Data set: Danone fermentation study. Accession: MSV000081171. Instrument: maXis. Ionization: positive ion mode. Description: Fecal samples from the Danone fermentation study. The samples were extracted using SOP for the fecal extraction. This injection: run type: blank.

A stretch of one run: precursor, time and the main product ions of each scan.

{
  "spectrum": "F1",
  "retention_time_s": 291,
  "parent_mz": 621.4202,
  "moz": [204.9151, 228.1746, 238.8446, 252.9293, 269.8635, 278.8917, 290.8683, 335.1617, 337.1054, 388.0015, 393.9659, 408.5022, 415.2223, 416.8605, 446.7306, 475.9938, 531.2552, 541.0034, 545.3600, 569.8013, 583.0125, 621.4222],
  "RelativeIntensity": [4, 4, 4, 4, 4, 3, 5, 4, 16, 4, 4, 4, 4, 4, 4, 4, 6, 4, 4, 5, 4, 100]
}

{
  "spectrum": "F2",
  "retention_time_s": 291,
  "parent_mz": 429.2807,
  "moz": [142.9517, 195.1219, 197.0149, 222.8974, 246.9261, 284.8826, 292.8673, 294.2367, 305.1656, 320.9987, 322.9629, 326.3426, 327.8289, 344.8710, 358.8559, 381.8686, 385.0536, 385.9915, 388.9778, 393.4847, 410.2467, 429.2839],
  "RelativeIntensity": [6, 5, 14, 6, 5, 5, 7, 7, 6, 9, 7, 6, 5, 7, 5, 5, 6, 9, 11, 7, 6, 100]
}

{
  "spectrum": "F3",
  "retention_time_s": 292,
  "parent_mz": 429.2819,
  "moz": [209.0861, 218.0212, 233.0164, 339.9498, 345.0194, 358.9592, 371.0164, 371.2452, 372.2175, 382.1044, 386.8104, 388.2335, 400.0473, 417.0901, 429.2812],
  "RelativeIntensity": [8, 8, 6, 6, 5, 8, 12, 7, 11, 6, 7, 8, 9, 8, 100]
}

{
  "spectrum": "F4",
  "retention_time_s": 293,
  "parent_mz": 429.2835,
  "moz": [105.0361, 110.9745, 130.0682, 170.0347, 184.1070, 226.9529, 235.1442, 241.1601, 247.0197, 252.8866, 272.8398, 299.8291, 307.9510, 313.0125, 334.9469, 347.1705, 384.8509, 387.2361, 392.3452, 407.0576, 427.1205, 429.2823],
  "RelativeIntensity": [6, 6, 7, 5, 6, 6, 10, 5, 5, 5, 5, 7, 7, 5, 6, 5, 5, 10, 13, 7, 6, 100]
}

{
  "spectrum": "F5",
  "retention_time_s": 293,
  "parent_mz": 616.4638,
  "moz": [99.9827, 117.0891, 128.9524, 209.1906, 230.9172, 264.8825, 314.8746, 337.1118, 338.0882, 338.9166, 354.0754, 382.9012, 403.1016, 422.9133, 500.9995, 544.7230, 553.1974, 574.9976, 577.8805, 580.3538, 584.7634, 616.4693],
  "RelativeIntensity": [26, 36, 27, 28, 24, 42, 25, 53, 28, 24, 28, 24, 26, 25, 27, 36, 33, 28, 40, 32, 24, 100]
}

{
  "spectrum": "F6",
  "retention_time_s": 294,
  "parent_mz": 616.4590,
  "moz": [117.0918, 127.0909, 143.1051, 159.1427, 197.9960, 218.9978, 254.8606, 299.3339, 309.2375, 330.9205, 337.1026, 343.1586, 461.0797, 516.9468, 521.2748, 541.4161, 548.0367, 554.5602, 574.7941, 599.4305, 614.3176, 616.4675],
  "RelativeIntensity": [59, 28, 25, 24, 22, 22, 25, 33, 26, 24, 57, 27, 23, 27, 23, 24, 26, 43, 28, 58, 24, 100]
}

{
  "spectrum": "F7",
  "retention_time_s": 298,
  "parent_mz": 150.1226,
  "moz": [90.9754, 95.0465, 99.0033, 105.0322, 106.0369, 120.0686, 120.0793, 121.0809, 122.0961, 126.0566, 126.9718, 128.0245, 132.0786, 134.0976, 135.1049, 136.1062, 145.9467, 146.0330, 148.1659],
  "RelativeIntensity": [12, 11, 9, 100, 30, 11, 13, 11, 13, 14, 13, 12, 8, 19, 45, 19, 11, 12, 11]
}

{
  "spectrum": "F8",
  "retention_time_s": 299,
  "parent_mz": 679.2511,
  "moz": [99.9827, 127.0135, 149.0178, 178.9011, 221.0947, 233.0546, 325.0056, 337.0598, 337.1045, 338.0260, 338.1084, 365.1352, 366.1364, 367.0529, 367.0989, 367.1399, 487.1127, 512.8921, 560.9532, 614.1091, 654.9823, 659.3860],
  "RelativeIntensity": [2, 3, 3, 4, 3, 3, 2, 3, 49, 3, 12, 100, 16, 4, 3, 4, 3, 2, 2, 3, 2, 3]
}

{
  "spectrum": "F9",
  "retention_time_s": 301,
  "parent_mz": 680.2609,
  "moz": [86.0954, 167.0820, 203.0773, 222.0065, 261.0904, 283.0547, 294.8406, 337.1057, 338.1031, 365.0380, 365.1356, 366.1356, 377.8664, 378.9141, 428.8000, 437.8943, 442.8722, 524.6299, 549.3054, 573.2268, 645.9116, 677.4214],
  "RelativeIntensity": [3, 4, 3, 3, 3, 6, 4, 59, 8, 3, 100, 33, 4, 3, 3, 3, 4, 3, 4, 4, 4, 4]
}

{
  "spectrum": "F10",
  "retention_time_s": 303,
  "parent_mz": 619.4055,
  "moz": [232.9602, 238.9400, 249.9017, 279.0609, 286.0080, 289.9357, 305.9173, 311.1948, 331.9541, 337.1086, 338.1079, 372.9869, 389.9983, 406.7592, 421.1452, 460.8436, 503.8621, 530.9708, 550.7439, 598.0103, 602.0664, 619.4004],
  "RelativeIntensity": [7, 7, 6, 13, 6, 8, 6, 10, 6, 15, 9, 9, 8, 8, 9, 8, 11, 9, 9, 8, 8, 100]
}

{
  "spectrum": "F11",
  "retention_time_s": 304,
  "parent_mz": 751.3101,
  "moz": [120.9905, 165.9109, 261.0957, 266.9130, 337.1065, 339.8134, 416.9590, 437.1316, 437.1914, 438.1875, 439.2052, 439.2267, 451.0861, 454.0135, 481.1423, 483.4455, 491.0597, 505.0373, 672.9177, 711.1047, 711.4391, 733.0198],
  "RelativeIntensity": [7, 8, 8, 6, 6, 6, 6, 11, 100, 25, 9, 12, 9, 8, 7, 9, 9, 10, 7, 9, 9, 7]
}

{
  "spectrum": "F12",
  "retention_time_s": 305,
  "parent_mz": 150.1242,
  "moz": [105.0328, 106.0350, 110.0134, 120.0776, 123.0872, 134.0986, 135.1041, 136.1080, 146.0297, 150.1271],
  "RelativeIntensity": [3, 1, 1, 1, 1, 1, 14, 2, 1, 100]
}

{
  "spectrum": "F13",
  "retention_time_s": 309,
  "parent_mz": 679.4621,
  "moz": [141.0044, 198.9099, 314.3674, 337.1046, 338.1051, 339.0404, 339.1036, 339.1270, 352.2019, 365.0202, 365.0895, 365.1361, 366.1371, 475.0414, 528.2300, 535.0449, 563.8953, 588.2850, 605.8623, 628.2166, 633.5193, 679.4616],
  "RelativeIntensity": [3, 3, 3, 68, 13, 3, 3, 5, 2, 3, 4, 100, 21, 3, 2, 2, 2, 2, 2, 3, 2, 89]
}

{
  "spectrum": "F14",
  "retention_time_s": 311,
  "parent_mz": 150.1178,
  "moz": [91.0525, 105.0278, 105.0427, 106.0388, 122.0929, 128.0051, 134.0961, 135.1045, 136.1099, 141.0454, 146.0252, 147.0551],
  "RelativeIntensity": [5, 7, 5, 6, 7, 5, 15, 100, 5, 4, 4, 7]
}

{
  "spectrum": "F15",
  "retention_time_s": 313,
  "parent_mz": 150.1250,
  "moz": [105.0305, 106.0234, 117.1551, 121.0310, 132.0037, 134.0969, 135.1049, 150.1273],
  "RelativeIntensity": [5, 1, 1, 1, 1, 1, 13, 100]
}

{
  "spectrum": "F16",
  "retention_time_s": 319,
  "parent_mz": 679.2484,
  "moz": [243.0785, 245.0144, 284.0285, 290.1928, 301.0701, 337.1016, 338.1041, 339.1094, 342.7783, 365.0325, 365.1350, 365.2589, 366.1348, 367.1411, 390.9749, 423.2580, 540.8750, 549.2226, 604.9976, 607.0355, 677.3733, 677.4429],
  "RelativeIntensity": [3, 2, 3, 3, 2, 55, 9, 4, 2, 2, 100, 2, 12, 5, 2, 2, 2, 3, 2, 2, 2, 17]
}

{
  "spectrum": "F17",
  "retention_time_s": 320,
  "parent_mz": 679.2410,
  "moz": [193.0435, 258.0723, 307.8246, 316.8688, 331.1997, 337.1019, 338.1041, 348.9109, 361.2191, 361.2368, 365.0587, 365.1364, 366.0943, 366.1396, 367.1396, 378.8947, 528.8878, 563.2069, 618.8440, 639.0352, 677.3746, 677.4427],
  "RelativeIntensity": [3, 2, 2, 2, 2, 53, 6, 2, 3, 3, 5, 100, 2, 26, 5, 3, 3, 4, 2, 2, 2, 20]
}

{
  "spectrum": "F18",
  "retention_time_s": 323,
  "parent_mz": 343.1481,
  "moz": [85.1001, 105.0348, 163.0753, 164.0768, 251.9336, 293.0304, 306.8690, 312.8976, 341.1850],
  "RelativeIntensity": [4, 25, 100, 12, 4, 4, 5, 4, 4]
}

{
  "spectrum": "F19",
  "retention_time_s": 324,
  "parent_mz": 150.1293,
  "moz": [105.0312, 106.0387, 120.0802, 121.0245, 128.1319, 134.0983, 135.1039, 136.1063, 141.0734, 150.1274],
  "RelativeIntensity": [2, 1, 1, 1, 1, 2, 7, 1, 1, 100]
}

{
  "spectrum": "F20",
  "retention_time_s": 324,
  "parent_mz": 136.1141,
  "moz": [135.1016, 136.0847, 136.1133],
  "RelativeIntensity": [10, 9, 100]
}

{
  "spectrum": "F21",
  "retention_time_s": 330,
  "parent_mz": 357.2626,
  "moz": [131.0876, 163.0706, 220.8737, 228.1317, 236.0007, 246.8561, 277.0158, 281.1961, 282.8407, 312.9731, 333.2943, 336.8846, 340.2460, 347.2533, 355.2375, 355.2754, 357.2586],
  "RelativeIntensity": [11, 8, 10, 5, 8, 8, 11, 7, 8, 6, 7, 6, 6, 8, 5, 8, 100]
}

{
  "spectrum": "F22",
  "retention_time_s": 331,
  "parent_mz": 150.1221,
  "moz": [105.0317, 108.0839, 131.9999, 134.0949, 135.1045, 136.1053, 137.1101],
  "RelativeIntensity": [19, 7, 6, 18, 100, 5, 4]
}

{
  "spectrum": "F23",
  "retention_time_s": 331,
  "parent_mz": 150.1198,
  "moz": [80.9495, 90.9716, 105.0339, 120.0797, 134.0975, 135.1044, 136.1102, 142.1523],
  "RelativeIntensity": [5, 9, 29, 24, 11, 100, 8, 7]
}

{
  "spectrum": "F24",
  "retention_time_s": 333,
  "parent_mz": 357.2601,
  "moz": [113.0962, 160.9617, 163.0576, 225.0305, 272.7910, 272.8830, 282.2792, 286.8905, 291.1384, 311.9820, 315.0940, 337.2143, 341.2683, 352.8962, 354.0914, 355.2824, 357.2591],
  "RelativeIntensity": [4, 5, 5, 4, 6, 4, 10, 3, 4, 4, 5, 3, 4, 4, 6, 14, 100]
}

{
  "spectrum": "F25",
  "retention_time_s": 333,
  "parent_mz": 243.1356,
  "moz": [96.0807, 100.0838, 163.1481, 181.1568, 183.0823, 198.9589, 207.0222, 219.0380, 225.9389, 243.1362],
  "RelativeIntensity": [9, 7, 8, 5, 7, 5, 8, 6, 5, 100]
}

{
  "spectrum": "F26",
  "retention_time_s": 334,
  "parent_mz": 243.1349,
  "moz": [85.0990, 131.9743, 142.1113, 173.0688, 182.1206, 184.9063, 193.0170, 210.1835, 214.1402, 224.1633, 232.0325, 243.1344],
  "RelativeIntensity": [2, 2, 3, 3, 3, 2, 2, 3, 3, 3, 3, 100]
}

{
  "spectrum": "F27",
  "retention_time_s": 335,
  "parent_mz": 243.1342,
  "moz": [83.0875, 85.0972, 95.0850, 161.1318, 179.9740, 185.0559, 214.0776, 215.0170, 221.0090, 239.0425, 241.2138, 243.1348],
  "RelativeIntensity": [4, 2, 3, 2, 2, 3, 3, 3, 2, 2, 2, 100]
}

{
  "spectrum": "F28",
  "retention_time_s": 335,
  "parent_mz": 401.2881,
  "moz": [132.9830, 273.1544, 276.8521, 296.2916, 330.1510, 330.9146, 335.0120, 337.1101, 347.1312, 399.0720, 399.2151, 399.2632, 399.3138, 401.2860],
  "RelativeIntensity": [4, 9, 4, 7, 5, 3, 4, 5, 4, 5, 4, 7, 16, 100]
}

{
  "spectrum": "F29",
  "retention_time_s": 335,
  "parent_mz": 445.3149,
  "moz": [130.0844, 149.0669, 197.0071, 216.1232, 233.0845, 254.9412, 260.9573, 273.8909, 339.0391, 346.1604, 375.0255, 377.2346, 380.9012, 400.0226, 411.9650, 422.5106, 431.2323, 443.3292, 445.3114],
  "RelativeIntensity": [10, 8, 5, 6, 6, 8, 6, 5, 10, 6, 6, 5, 7, 7, 12, 10, 5, 5, 100]
}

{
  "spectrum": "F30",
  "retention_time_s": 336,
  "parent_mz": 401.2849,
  "moz": [105.0273, 163.0698, 199.0434, 213.0918, 216.0143, 219.2115, 251.2926, 260.8779, 285.0678, 288.8579, 288.9287, 301.1789, 313.0355, 326.0178, 328.8071, 337.0993, 338.8235, 360.1922, 372.1099, 399.1641, 399.3084, 401.2868],
  "RelativeIntensity": [3, 6, 3, 5, 4, 3, 4, 5, 4, 3, 5, 3, 4, 4, 4, 7, 3, 4, 4, 4, 15, 100]
}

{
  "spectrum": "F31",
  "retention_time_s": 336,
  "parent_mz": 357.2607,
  "moz": [79.0015, 111.0442, 114.0778, 162.1038, 163.0677, 193.0880, 211.1072, 238.8943, 243.1375, 273.0609, 288.9886, 295.1138, 310.8668, 313.2921, 314.8535, 318.3941, 322.2990, 331.2169, 332.8391, 353.1542, 355.2806, 357.2617],
  "RelativeIntensity": [10, 8, 5, 8, 8, 6, 5, 6, 8, 6, 7, 7, 4, 4, 8, 5, 8, 7, 5, 4, 20, 100]
}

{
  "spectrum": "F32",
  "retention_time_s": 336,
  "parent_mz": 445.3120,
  "moz": [105.0353, 120.9639, 128.9515, 207.0204, 242.9991, 296.8918, 300.0184, 374.0065, 374.8602, 401.2288, 419.1977, 443.3373, 445.3109],
  "RelativeIntensity": [7, 7, 8, 5, 7, 10, 6, 5, 6, 8, 9, 6, 100]
}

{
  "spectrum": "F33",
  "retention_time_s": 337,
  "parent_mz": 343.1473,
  "moz": [91.0536, 105.0331, 163.0751, 163.1950, 164.0786, 164.9213, 183.0869, 191.0489, 215.1462, 218.9160, 221.1176, 248.8835, 283.2727, 319.0296, 319.8641, 331.1909, 341.2645],
  "RelativeIntensity": [3, 20, 100, 3, 9, 4, 3, 3, 4, 4, 3, 3, 3, 3, 3, 6, 5]
}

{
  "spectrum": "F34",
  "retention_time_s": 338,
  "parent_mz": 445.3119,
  "moz": [224.9956, 251.0892, 260.0297, 278.8919, 333.1001, 357.1349, 371.2032, 374.0128, 399.9751, 408.1259, 427.1175, 443.2495, 445.3149],
  "RelativeIntensity": [6, 6, 6, 4, 11, 10, 5, 4, 6, 6, 5, 6, 100]
}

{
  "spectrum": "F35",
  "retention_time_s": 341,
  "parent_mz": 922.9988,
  "moz": [141.0029, 245.9368, 247.9304, 250.9083, 276.9698, 299.9264, 319.9409, 321.9278, 341.9386, 411.9442, 431.9463, 433.8910, 433.9435, 451.9584, 453.9532, 545.9457, 563.9752, 565.9586, 566.9505, 677.9791, 789.9869, 790.9986],
  "RelativeIntensity": [8, 11, 10, 16, 8, 21, 16, 18, 11, 11, 9, 10, 23, 13, 26, 9, 10, 30, 8, 100, 60, 10]
}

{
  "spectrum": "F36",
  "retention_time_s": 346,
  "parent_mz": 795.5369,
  "moz": [109.0617, 158.9659, 163.9882, 204.9912, 238.9049, 291.1537, 362.8615, 379.0309, 418.7930, 421.2557, 468.9756, 474.7798, 496.7878, 524.4824, 532.6935, 582.9506, 609.7079, 657.3664, 724.0026, 727.0920, 789.0511, 795.5455],
  "RelativeIntensity": [6, 7, 6, 6, 9, 7, 5, 7, 7, 6, 5, 5, 5, 6, 5, 5, 6, 6, 6, 5, 5, 100]
}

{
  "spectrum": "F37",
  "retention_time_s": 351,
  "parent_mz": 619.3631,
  "moz": [140.9713, 168.0801, 169.0073, 175.0410, 180.8960, 226.0583, 226.9435, 239.0372, 297.0041, 308.1546, 311.9409, 329.9367, 360.8548, 394.8353, 413.9835, 435.8704, 449.7840, 455.9808, 484.7131, 492.3171, 542.2291, 619.3659],
  "RelativeIntensity": [8, 17, 7, 7, 7, 8, 8, 9, 11, 11, 8, 7, 8, 11, 6, 7, 7, 6, 8, 8, 7, 100]
}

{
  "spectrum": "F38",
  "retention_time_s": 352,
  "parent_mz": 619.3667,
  "moz": [164.9180, 199.0325, 250.9260, 262.9212, 301.8919, 304.1759, 306.8208, 335.7940, 337.1005, 352.9420, 379.4098, 411.9964, 452.8969, 457.2871, 470.4316, 473.0288, 473.2752, 515.3089, 573.3721, 606.3320, 616.0646, 619.3623],
  "RelativeIntensity": [4, 6, 6, 5, 5, 5, 5, 4, 10, 5, 4, 5, 6, 6, 5, 5, 7, 4, 4, 4, 6, 100]
}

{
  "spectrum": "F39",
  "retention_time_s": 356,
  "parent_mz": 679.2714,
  "moz": [226.9513, 248.9787, 268.9573, 299.1140, 300.9380, 325.0485, 337.1036, 338.1083, 363.1394, 365.1360, 366.1369, 367.0413, 367.1426, 367.8184, 384.8681, 392.0839, 414.8691, 429.9293, 530.3600, 637.0227, 658.9026, 660.3660],
  "RelativeIntensity": [3, 2, 3, 3, 2, 2, 38, 21, 2, 100, 22, 2, 3, 2, 2, 2, 2, 2, 2, 2, 3, 3]
}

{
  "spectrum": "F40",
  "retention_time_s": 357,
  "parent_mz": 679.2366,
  "moz": [84.0433, 200.9587, 222.8858, 226.9497, 316.8591, 337.1029, 338.1059, 363.1042, 364.1750, 365.0893, 365.1346, 365.7801, 366.1411, 367.1382, 414.8723, 532.9212, 536.8494, 556.9168, 596.0411, 601.0003, 637.0131, 677.4426],
  "RelativeIntensity": [3, 2, 1, 2, 2, 43, 15, 2, 2, 5, 100, 2, 15, 4, 2, 2, 3, 2, 2, 2, 3, 2]
}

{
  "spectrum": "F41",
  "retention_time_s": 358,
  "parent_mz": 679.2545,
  "moz": [170.8130, 312.8708, 336.9837, 337.1028, 338.0296, 338.1082, 338.1367, 339.9835, 345.8998, 363.3674, 365.0670, 365.1347, 366.1398, 367.1407, 387.7696, 425.8317, 450.8535, 479.9443, 501.5741, 546.2242, 585.3444, 614.7938],
  "RelativeIntensity": [2, 2, 2, 55, 2, 8, 5, 2, 2, 2, 2, 100, 27, 6, 2, 2, 3, 3, 3, 3, 3, 2]
}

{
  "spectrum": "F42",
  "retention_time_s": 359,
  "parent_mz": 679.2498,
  "moz": [155.1023, 162.0898, 190.9277, 243.0957, 257.0819, 261.1023, 272.8651, 324.8358, 337.1022, 338.0988, 339.1067, 365.1339, 365.9369, 366.1383, 367.1410, 367.2282, 369.0116, 395.2282, 412.9150, 415.2548, 454.7412, 595.3574],
  "RelativeIntensity": [3, 3, 3, 2, 2, 4, 3, 3, 54, 14, 6, 100, 5, 48, 6, 3, 3, 4, 3, 4, 3, 3]
}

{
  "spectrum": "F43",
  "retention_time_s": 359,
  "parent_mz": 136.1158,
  "moz": [120.0829, 121.0877, 136.1122],
  "RelativeIntensity": [6, 15, 100]
}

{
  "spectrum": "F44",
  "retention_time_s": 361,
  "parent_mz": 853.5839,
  "moz": [137.0568, 146.9861, 150.9803, 164.9301, 200.9537, 306.8779, 308.1080, 317.9361, 321.1389, 364.8106, 386.9974, 421.2255, 446.7739, 452.0691, 487.7184, 516.6288, 532.8253, 580.9905, 768.6496, 808.0165, 808.9791, 853.5870],
  "RelativeIntensity": [6, 5, 7, 5, 5, 7, 6, 5, 6, 5, 5, 6, 5, 6, 7, 6, 5, 5, 5, 9, 5, 100]
}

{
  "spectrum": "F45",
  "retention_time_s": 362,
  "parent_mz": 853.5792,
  "moz": [125.9750, 171.0197, 220.9296, 227.9218, 273.0946, 288.8526, 306.8978, 312.3418, 322.0277, 337.1176, 411.9560, 426.8173, 446.7892, 626.4387, 644.0427, 693.8671, 749.0231, 793.3773, 809.0013, 849.6224, 850.0257, 853.5829],
  "RelativeIntensity": [6, 6, 4, 5, 5, 6, 5, 7, 5, 10, 5, 5, 5, 5, 5, 5, 5, 5, 8, 5, 6, 100]
}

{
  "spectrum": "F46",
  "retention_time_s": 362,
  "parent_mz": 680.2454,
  "moz": [197.0724, 215.1085, 243.1012, 253.0203, 256.1383, 322.2514, 336.9916, 337.1036, 338.0450, 338.1049, 365.1361, 366.0826, 366.1395, 368.8806, 406.1547, 416.0906, 439.2629, 456.7839, 470.8614, 573.0034, 576.9983, 616.9122],
  "RelativeIntensity": [4, 3, 3, 4, 3, 2, 3, 60, 3, 19, 100, 4, 32, 3, 3, 4, 3, 4, 2, 2, 3, 2]
}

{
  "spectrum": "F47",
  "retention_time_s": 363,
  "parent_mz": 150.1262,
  "moz": [81.0387, 105.0344, 106.0371, 107.0438, 110.0717, 134.0969, 135.1024, 136.1079, 150.1271],
  "RelativeIntensity": [1, 1, 1, 1, 1, 2, 10, 2, 100]
}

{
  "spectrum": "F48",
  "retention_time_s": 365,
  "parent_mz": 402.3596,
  "moz": [81.0696, 102.0852, 105.0333, 138.9659, 140.0721, 143.0139, 164.9306, 266.8896, 283.2628, 284.2685, 326.3028, 337.0289, 337.0974, 343.2179, 355.8794, 370.8815, 398.8483, 400.3565, 400.3885, 402.3611],
  "RelativeIntensity": [9, 7, 7, 6, 7, 12, 7, 5, 100, 44, 4, 5, 6, 5, 4, 4, 5, 7, 6, 59]
}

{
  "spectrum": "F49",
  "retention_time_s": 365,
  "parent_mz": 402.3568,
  "moz": [211.2016, 237.2208, 278.8949, 283.2208, 283.2622, 284.2639, 285.2734, 289.8795, 292.9022, 316.8782, 337.1010, 342.8468, 345.1041, 345.1865, 392.8967, 400.4164, 402.3565],
  "RelativeIntensity": [6, 5, 7, 6, 100, 30, 8, 9, 6, 5, 22, 5, 7, 7, 8, 6, 94]
}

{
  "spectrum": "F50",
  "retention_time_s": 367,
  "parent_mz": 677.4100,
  "moz": [211.1905, 259.1227, 289.7493, 324.8497, 337.1041, 344.8457, 365.0441, 365.0770, 365.1353, 366.1367, 367.1302, 368.8322, 379.1146, 379.2108, 400.7242, 400.8857, 426.8433, 528.3970, 588.9429, 621.3237, 631.3445, 677.4083],
  "RelativeIntensity": [4, 3, 4, 3, 67, 4, 8, 4, 100, 16, 3, 6, 4, 4, 4, 4, 3, 4, 4, 3, 4, 35]
}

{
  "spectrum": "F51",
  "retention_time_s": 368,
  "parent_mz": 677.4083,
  "moz": [87.0458, 109.0698, 167.9929, 202.9572, 226.9470, 274.9443, 290.9950, 303.1323, 303.8012, 337.1095, 338.1089, 339.1091, 365.1339, 365.1996, 366.1422, 385.7843, 528.3635, 541.8585, 586.4195, 631.3936, 645.7563, 677.4097],
  "RelativeIntensity": [5, 8, 6, 8, 9, 6, 5, 7, 5, 47, 12, 12, 100, 7, 23, 7, 5, 5, 5, 14, 5, 72]
}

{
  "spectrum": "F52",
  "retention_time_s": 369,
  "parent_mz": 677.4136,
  "moz": [250.9310, 282.8480, 318.8654, 337.0469, 337.1061, 338.1029, 344.8943, 361.2297, 362.9160, 364.9917, 365.1360, 366.1367, 366.1828, 398.8891, 515.3087, 535.1032, 561.3191, 573.3612, 609.2100, 631.4031, 671.9796, 677.4056],
  "RelativeIntensity": [4, 4, 3, 6, 33, 7, 4, 3, 3, 4, 100, 27, 3, 4, 5, 4, 4, 7, 5, 15, 6, 75]
}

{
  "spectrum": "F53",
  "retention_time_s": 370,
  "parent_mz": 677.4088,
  "moz": [140.0444, 163.0754, 224.8726, 226.9512, 227.1357, 250.8918, 316.8346, 336.9619, 337.0388, 337.1044, 338.1118, 365.1349, 366.1411, 368.7024, 396.8946, 417.2177, 440.7343, 452.8121, 479.1658, 631.4024, 632.4154, 677.4108],
  "RelativeIntensity": [4, 3, 3, 7, 6, 3, 3, 3, 4, 64, 24, 100, 20, 3, 3, 3, 3, 6, 3, 3, 6, 28]
}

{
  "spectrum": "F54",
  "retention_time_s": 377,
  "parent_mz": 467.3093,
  "moz": [117.0890, 140.0653, 151.0020, 154.9410, 176.9243, 176.9614, 191.0147, 242.1728, 250.1856, 266.8990, 283.1758, 308.8822, 337.1016, 338.1066, 339.0809, 368.8901, 389.1711, 396.8412, 403.1862, 464.3020, 465.2131, 467.3097],
  "RelativeIntensity": [7, 9, 7, 7, 6, 7, 6, 6, 6, 5, 7, 5, 9, 5, 5, 6, 5, 5, 7, 8, 7, 100]
}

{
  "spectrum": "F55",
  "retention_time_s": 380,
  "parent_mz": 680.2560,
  "moz": [204.9205, 226.9547, 298.8658, 316.8600, 337.1021, 338.1051, 340.0951, 353.1812, 355.1212, 365.1334, 366.1357, 366.3033, 367.1459, 463.2459, 541.9064, 580.7795, 612.8129, 620.8555, 635.0239, 677.4082, 678.3484, 678.4285],
  "RelativeIntensity": [4, 4, 3, 3, 58, 12, 2, 2, 3, 100, 20, 2, 8, 3, 2, 3, 3, 3, 3, 5, 4, 5]
}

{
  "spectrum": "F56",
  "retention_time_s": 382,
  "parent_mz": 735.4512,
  "moz": [167.0833, 223.9182, 234.9544, 281.1181, 324.9342, 337.0743, 337.1106, 354.8847, 355.2512, 370.8764, 372.7474, 381.8601, 425.2149, 535.8698, 549.7589, 574.8241, 596.8721, 620.9881, 631.4043, 689.6897, 694.9681, 735.4515],
  "RelativeIntensity": [6, 5, 5, 4, 4, 5, 6, 7, 6, 6, 6, 5, 5, 6, 6, 6, 6, 6, 7, 6, 4, 100]
}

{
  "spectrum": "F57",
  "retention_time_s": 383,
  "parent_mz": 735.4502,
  "moz": [82.9441, 153.1631, 161.1110, 226.9509, 231.0402, 255.7982, 283.1591, 336.8448, 345.1800, 376.1685, 506.7787, 551.8604, 560.9076, 569.7372, 636.9433, 689.4548, 690.4565, 691.9651, 713.4296, 731.4930, 733.5016, 735.4493],
  "RelativeIntensity": [3, 4, 4, 3, 4, 4, 3, 3, 3, 3, 5, 5, 3, 4, 3, 7, 10, 3, 4, 3, 5, 100]
}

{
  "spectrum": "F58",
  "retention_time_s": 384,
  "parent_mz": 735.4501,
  "moz": [177.0134, 196.1082, 197.0941, 226.9487, 249.1040, 310.9339, 332.8803, 357.1889, 368.0488, 444.9426, 481.1320, 518.8538, 552.6942, 557.8920, 599.0702, 631.4030, 666.6269, 689.4534, 690.4705, 690.9557, 731.5012, 735.4511],
  "RelativeIntensity": [3, 4, 3, 4, 4, 5, 4, 4, 3, 3, 4, 4, 3, 3, 4, 8, 4, 11, 4, 3, 3, 100]
}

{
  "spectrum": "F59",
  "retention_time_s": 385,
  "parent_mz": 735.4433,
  "moz": [193.0459, 194.9451, 195.0415, 226.9486, 236.9664, 256.9545, 268.8594, 284.8879, 292.9415, 298.1288, 337.1097, 396.0784, 405.8067, 421.2258, 454.8181, 471.1795, 517.2999, 631.4040, 689.1372, 689.4394, 694.2935, 735.4435],
  "RelativeIntensity": [5, 12, 7, 12, 6, 6, 5, 6, 6, 6, 7, 5, 8, 6, 6, 6, 5, 12, 6, 22, 6, 100]
}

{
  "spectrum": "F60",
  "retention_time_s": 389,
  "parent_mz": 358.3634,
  "moz": [163.0742, 164.9327, 181.1153, 243.0039, 243.0529, 291.9072, 311.1912, 312.2849, 338.0605, 338.3490, 341.3530, 356.2782],
  "RelativeIntensity": [100, 15, 14, 17, 19, 21, 15, 16, 19, 16, 21, 46]
}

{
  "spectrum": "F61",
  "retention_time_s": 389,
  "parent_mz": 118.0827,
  "moz": [93.9487, 116.0603, 118.0850],
  "RelativeIntensity": [9, 12, 100]
}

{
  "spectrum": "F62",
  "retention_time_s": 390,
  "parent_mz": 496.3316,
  "moz": [87.0450, 155.0222, 158.9664, 164.9247, 186.9134, 189.0800, 226.9236, 244.1727, 244.8675, 291.1645, 312.8546, 322.8870, 360.9431, 362.9218, 374.7705, 420.7021, 427.2157, 429.0203, 458.8992, 485.7528, 494.7289, 496.3312],
  "RelativeIntensity": [4, 6, 14, 4, 8, 4, 4, 4, 10, 3, 3, 7, 5, 6, 5, 5, 3, 3, 4, 4, 6, 100]
}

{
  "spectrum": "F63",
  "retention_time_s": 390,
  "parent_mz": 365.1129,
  "moz": [80.9505, 90.9644, 149.0197, 162.8905, 200.9152, 228.0902, 231.0522, 244.1080, 252.8779, 257.0824, 298.8575, 305.2710, 316.8704, 338.8334, 342.1953, 362.4391, 363.2502],
  "RelativeIntensity": [50, 60, 42, 48, 44, 38, 32, 34, 44, 46, 44, 36, 100, 72, 34, 50, 72]
}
